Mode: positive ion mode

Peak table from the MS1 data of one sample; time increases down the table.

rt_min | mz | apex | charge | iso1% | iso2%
2.98 | 235.061 | 3.3e1 | - | - | -
2.99 | 375.310 | 5.4e1 | - | - | -
3.02 | 146.062 | 4.7e1 | - | - | -
3.02 | 375.177 | 2.1e1 | - | - | -
3.03 | 261.131 | 3.3e1 | - | - | -
3.04 | 361.110 | 5.3e1 | - | - | -
3.04 | 130.965 | 3.6e1 | - | - | -
3.04 | 757.193 | 2.1e1 | - | - | -
3.05 | 302.206 | 3.9e1 | - | - | -
3.07 | 141.958 | 3.4e1 | - | - | -
3.12 | 157.083 | 4.1e1 | - | - | -
3.13 | 348.169 | 2.1e1 | - | - | -
3.15 | 294.141 | 2.1e1 | - | - | -
3.15 | 128.951 | 4.0e1 | - | - | -
3.15 | 141.960 | 3.5e1 | - | - | -
3.20 | 146.059 | 3.8e1 | - | - | -
3.20 | 593.197 | 7.2e1 | - | - | -
3.22 | 330.279 | 4.3e1 | - | - | -
3.23 | 406.131 | 7.8e1 | - | - | -
3.24 | 295.164 | 3.9e1 | - | - | -
3.24 | 290.169 | 2.4e1 | - | - | -
3.25 | 599.156 | 5.7e1 | 1 | 34 | -
3.27 | 743.203 | 4.8e1 | 1 | 49 | -
3.30 | 420.141 | 7.1e1 | - | - | -
3.31 | 494.168 | 4.3e1 | - | - | -
3.31 | 277.118 | 3.9e1 | - | - | -
3.32 | 441.098 | 5.6e1 | - | - | -
3.32 | 171.062 | 3.1e1 | - | - | -
3.34 | 265.155 | 7.1e1 | - | - | -
3.34 | 261.145 | 5.8e1 | - | - | -
3.34 | 259.111 | 3.6e1 | - | - | -
3.35 | 604.186 | 3.4e1 | - | - | -
3.36 | 227.167 | 3.7e1 | - | - | -
3.36 | 263.146 | 3.5e1 | - | - | -
3.37 | 730.166 | 7.3e1 | 1 | 20 | -
3.37 | 581.156 | 3.2e1 | - | - | -
3.38 | 347.132 | 3.9e1 | - | - | -
3.38 | 114.091 | 3.7e1 | - | - | -
3.38 | 526.216 | 3.1e1 | - | - | -
3.38 | 186.956 | 2.3e1 | - | - | -
3.39 | 524.743 | 3.3e1 | - | - | -
3.40 | 551.916 | 5.6e1 | 3 | 81 | -
3.40 | 389.241 | 2.6e1 | - | - | -
3.41 | 599.159 | 6.0e1 | - | - | -
3.41 | 600.175 | 2.2e1 | - | - | -
3.43 | 449.163 | 7.0e1 | - | - | -
3.43 | 147.045 | 6.9e1 | - | - | -
3.43 | 395.130 | 4.8e1 | - | - | -
3.45 | 158.962 | 7.0e1 | - | - | -
3.45 | 113.965 | 5.1e1 | - | - | -
3.45 | 303.149 | 2.8e1 | - | - | -
3.47 | 307.177 | 3.4e1 | - | - | -
3.48 | 316.218 | 6.1e1 | - | - | -
3.48 | 279.138 | 6.0e1 | - | - | -
3.48 | 262.109 | 4.3e1 | - | - | -
3.50 | 374.229 | 3.0e1 | - | - | -
3.53 | 433.222 | 3.4e1 | - | - | -
3.54 | 127.077 | 3.3e1 | - | - | -
3.55 | 743.205 | 5.6e1 | - | - | -
3.55 | 370.206 | 3.0e1 | - | - | -
3.56 | 334.041 | 6.1e1 | - | - | -
3.56 | 117.091 | 5.7e1 | - | - | -
3.56 | 262.111 | 3.4e1 | - | - | -
3.57 | 113.965 | 4.6e1 | - | - | -
3.58 | 377.180 | 4.4e1 | - | - | -
3.60 | 1215.207 | 7.2e1 | - | - | -
3.60 | 634.064 | 4.4e1 | - | - | -
3.60 | 635.073 | 4.4e1 | - | - | -
3.60 | 1795.349 | 3.9e1 | - | - | -
3.60 | 597.144 | 3.8e1 | - | - | -
3.60 | 681.073 | 3.5e1 | - | - | -
3.60 | 680.068 | 3.4e1 | - | - | -
3.61 | 608.104 | 7.1e1 | - | - | -
3.61 | 1183.282 | 6.8e1 | 1 | 63 | -
3.62 | 693.078 | 3.4e1 | - | - | -
3.64 | 130.160 | 3.1e1 | - | - | -
3.65 | 727.210 | 6.8e1 | - | - | -
3.65 | 391.100 | 4.2e1 | - | - | -
3.65 | 369.120 | 2.7e1 | - | - | -
3.66 | 833.220 | 3.6e1 | - | - | -
3.67 | 431.095 | 2.7e1 | - | - | -
3.69 | 141.956 | 2.5e1 | - | - | -
3.70 | 147.044 | 4.8e1 | - | - | -
3.70 | 128.952 | 3.5e1 | - | - | -
3.70 | 402.169 | 2.7e1 | - | - | -
3.70 | 655.184 | 8.7e1 | - | - | -
3.70 | 263.141 | 5.0e1 | - | - | -
3.71 | 773.213 | 7.3e1 | 1 | 51 | -
3.71 | 621.218 | 6.2e1 | - | - | -
3.71 | 255.125 | 2.9e1 | - | - | -
3.71 | 493.142 | 2.9e1 | - | - | -
3.72 | 743.200 | 7.3e1 | 1 | 42 | -
3.75 | 667.842 | 2.8e1 | - | - | -
3.76 | 111.020 | 2.5e1 | - | - | -
3.77 | 409.181 | 9.5e1 | - | - | -
3.78 | 433.117 | 4.6e1 | - | - | -
3.79 | 345.208 | 2.8e1 | - | - | -
3.80 | 111.022 | 2.1e1 | - | - | -
3.81 | 1214.194 | 7.9e1 | - | - | -
3.81 | 582.880 | 7.8e1 | - | - | -
